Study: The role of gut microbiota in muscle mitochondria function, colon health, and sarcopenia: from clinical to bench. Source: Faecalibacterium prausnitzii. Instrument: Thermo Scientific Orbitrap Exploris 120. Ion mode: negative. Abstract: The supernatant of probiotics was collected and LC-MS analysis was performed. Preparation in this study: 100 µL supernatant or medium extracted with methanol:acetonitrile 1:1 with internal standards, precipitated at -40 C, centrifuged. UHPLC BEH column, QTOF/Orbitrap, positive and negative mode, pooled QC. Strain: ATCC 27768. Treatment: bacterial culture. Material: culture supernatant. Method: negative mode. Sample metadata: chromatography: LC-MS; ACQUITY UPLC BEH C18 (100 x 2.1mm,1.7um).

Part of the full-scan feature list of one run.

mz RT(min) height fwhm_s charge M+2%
246.0 0.51 7.7e5 7 - -
222.1 0.51 6.6e5 9 - -
421.2 0.51 5.0e5 3 - -
208.1 0.53 1.3e6 4 - -
366.0 0.53 6.4e5 3 1 -
353.2 0.53 3.3e5 5 - -
459.2 0.53 2.0e5 5 - -
149.0 0.53 1.9e5 4 - -
321.1 0.53 1.3e5 8 - -
73.0 0.54 2.7e6 4 - -
133.1 0.54 1.6e6 3 - -
193.1 0.54 1.1e6 3 - -
197.1 0.54 1.0e6 4 - -
116.1 0.54 7.0e5 50 - -
368.1 0.54 6.0e5 3 - -
105.0 0.54 4.6e5 4 - -
285.2 0.54 4.0e5 6 - -
215.2 0.54 3.0e5 6 - -
117.0 0.54 2.1e5 7 - -
313.2 0.56 1.9e6 5 - -
168.1 0.56 1.8e6 6 - -
307.1 0.56 1.4e6 4 - -
302.1 0.56 1.2e6 4 - -
130.1 0.56 1.0e6 4 - -
253.1 0.56 6.3e5 3 - -
140.1 0.56 5.5e5 4 - -
433.1 0.56 3.1e5 4 - -
322.1 0.56 2.8e5 3 - -
381.1 0.56 2.6e5 4 - -
280.1 0.56 2.1e5 3 - -
139.1 0.57 1.4e6 5 - -
263.1 0.57 1.3e6 5 - -
299.2 0.57 1.3e6 6 - -
209.1 0.57 9.0e5 5 - -
301.1 0.57 8.4e5 13 - -
315.1 0.57 8.3e5 3 - -
289.0 0.57 8.1e5 4 - -
333.2 0.57 7.9e5 5 - -
292.1 0.57 7.7e5 5 - -
314.1 0.57 6.9e5 3 - -
